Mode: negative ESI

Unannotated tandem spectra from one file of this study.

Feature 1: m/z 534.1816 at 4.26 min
strong (>30%): 533.178 534.181

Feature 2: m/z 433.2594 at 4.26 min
strong (>30%): 194.059 433.260

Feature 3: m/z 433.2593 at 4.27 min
strong (>30%): 194.059 433.260

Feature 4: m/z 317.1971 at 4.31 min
strong (>30%): 317.197

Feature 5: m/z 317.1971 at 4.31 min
strong (>30%): 317.197

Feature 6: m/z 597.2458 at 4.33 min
strong (>30%): 597.246

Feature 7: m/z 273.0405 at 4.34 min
strong (>30%): 273.040
weak (<5%): 202.079

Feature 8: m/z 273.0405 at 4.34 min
strong (>30%): 273.040

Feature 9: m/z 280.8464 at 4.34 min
strong (>30%): 280.847
medium (5-30%): 80.917 202.079

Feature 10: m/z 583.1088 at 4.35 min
strong (>30%): 583.110
medium (5-30%): 109.030 123.045 137.025 138.033 139.040 189.056 202.079 243.030 539.120

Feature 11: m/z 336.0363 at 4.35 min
strong (>30%): 273.041
medium (5-30%): 202.079

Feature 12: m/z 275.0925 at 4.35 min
strong (>30%): 275.093

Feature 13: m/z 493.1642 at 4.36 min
strong (>30%): 175.028 176.033 407.101
medium (5-30%): 189.043 202.079 346.109 351.112 363.111 369.117 386.121

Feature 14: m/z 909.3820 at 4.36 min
strong (>30%): 175.028
medium (5-30%): 123.009 176.035 254.046 255.054 299.044 366.135 368.114 385.117 454.187
weak (<5%): 147.033 202.079 282.041 297.064 309.064

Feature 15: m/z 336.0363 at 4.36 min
strong (>30%): 273.040
medium (5-30%): 202.079

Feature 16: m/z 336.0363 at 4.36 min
strong (>30%): 273.040
medium (5-30%): 264.059

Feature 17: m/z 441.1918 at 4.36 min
strong (>30%): 423.182 441.192

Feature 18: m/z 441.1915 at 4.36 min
strong (>30%): 441.192

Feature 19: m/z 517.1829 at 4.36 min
strong (>30%): 61.988
medium (5-30%): 202.079
weak (<5%): 517.180

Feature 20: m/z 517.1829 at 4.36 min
strong (>30%): 517.183

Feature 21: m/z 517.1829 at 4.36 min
strong (>30%): 61.988
medium (5-30%): 202.079
weak (<5%): 203.082

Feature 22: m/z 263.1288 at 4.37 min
strong (>30%): 260.133 263.129

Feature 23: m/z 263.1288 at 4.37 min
strong (>30%): 219.139 263.129

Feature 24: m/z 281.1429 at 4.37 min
strong (>30%): 281.143

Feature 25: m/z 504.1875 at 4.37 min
strong (>30%): 500.193 504.187
medium (5-30%): 501.196

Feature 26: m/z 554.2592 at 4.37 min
strong (>30%): 553.256 554.259

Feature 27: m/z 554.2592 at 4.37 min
strong (>30%): 175.028 176.031 435.201
medium (5-30%): 118.051 189.092 202.079 366.130 423.201 434.197 554.259
weak (<5%): 190.096 354.130 365.127

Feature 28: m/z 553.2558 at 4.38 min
strong (>30%): 553.256

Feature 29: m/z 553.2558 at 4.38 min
strong (>30%): 175.028 434.198
medium (5-30%): 118.051 189.092 365.127 422.197 435.201 553.256
weak (<5%): 96.960 176.034 202.079 244.098 279.128 353.127

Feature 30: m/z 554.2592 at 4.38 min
strong (>30%): 175.027 435.201
medium (5-30%): 118.051 176.031 434.197 554.259

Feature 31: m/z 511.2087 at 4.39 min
strong (>30%): 175.027 407.101
medium (5-30%): 165.043 176.034 189.043 189.092 191.022 202.079 351.111 363.111

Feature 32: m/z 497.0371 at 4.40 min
strong (>30%): 497.037

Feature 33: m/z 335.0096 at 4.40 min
strong (>30%): 335.010

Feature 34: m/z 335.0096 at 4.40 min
strong (>30%): 263.056 335.009
medium (5-30%): 175.040 202.079 205.050 219.066 223.061

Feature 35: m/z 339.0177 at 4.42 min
strong (>30%): 339.018

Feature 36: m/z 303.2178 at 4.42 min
strong (>30%): 303.218

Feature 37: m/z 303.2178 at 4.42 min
strong (>30%): 303.218
medium (5-30%): 257.212

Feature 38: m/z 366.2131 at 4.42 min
strong (>30%): 366.213

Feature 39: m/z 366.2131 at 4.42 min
strong (>30%): 61.988 303.218

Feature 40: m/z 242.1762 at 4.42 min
strong (>30%): 242.176

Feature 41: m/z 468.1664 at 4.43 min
strong (>30%): 392.151 468.163
medium (5-30%): 175.077 202.079 209.082 365.127 380.151 406.166 424.180
weak (<5%): 52.019

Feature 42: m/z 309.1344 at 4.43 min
strong (>30%): 309.134

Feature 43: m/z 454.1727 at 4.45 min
strong (>30%): 454.174

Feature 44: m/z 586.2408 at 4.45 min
strong (>30%): 586.241

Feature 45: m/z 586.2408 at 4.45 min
strong (>30%): 454.175
medium (5-30%): 233.094 410.188 523.245

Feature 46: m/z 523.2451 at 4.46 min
strong (>30%): 523.245

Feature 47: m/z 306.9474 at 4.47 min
strong (>30%): 306.947

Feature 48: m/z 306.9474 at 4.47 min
strong (>30%): 126.905 262.958 306.948
medium (5-30%): 202.079

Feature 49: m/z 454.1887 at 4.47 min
strong (>30%): 175.028 233.093 299.044 368.114 385.117 410.185
medium (5-30%): 123.009 176.035 177.092 188.059 189.067 202.079 232.086 244.098 255.054 297.064 351.136 366.134

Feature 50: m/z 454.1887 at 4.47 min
strong (>30%): 175.028 233.093 299.044 368.114 410.186
medium (5-30%): 123.009 176.035 177.092 188.059 189.067 202.079 232.085 244.098 297.064 351.136 366.134 385.117 393.183

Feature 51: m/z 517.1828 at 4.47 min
strong (>30%): 61.989
weak (<5%): 202.079 517.184

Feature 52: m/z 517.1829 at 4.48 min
strong (>30%): 517.183

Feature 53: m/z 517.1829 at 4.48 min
strong (>30%): 61.988
weak (<5%): 202.079

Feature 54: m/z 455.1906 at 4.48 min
strong (>30%): 454.187
medium (5-30%): 455.191

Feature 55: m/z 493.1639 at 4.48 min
strong (>30%): 175.028 247.109 424.202
medium (5-30%): 176.034 177.092 369.117 407.101

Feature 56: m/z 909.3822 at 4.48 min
strong (>30%): 175.028 368.114
medium (5-30%): 123.009 176.035 254.046 255.054 297.064 299.044 366.135 385.117 454.187
weak (<5%): 147.033 202.079 244.098 282.041

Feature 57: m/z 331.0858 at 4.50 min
strong (>30%): 331.086

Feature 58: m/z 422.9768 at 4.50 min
strong (>30%): 422.977

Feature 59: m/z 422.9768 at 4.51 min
strong (>30%): 422.977
weak (<5%): 202.079

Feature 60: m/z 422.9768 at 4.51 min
strong (>30%): 422.977
weak (<5%): 202.079
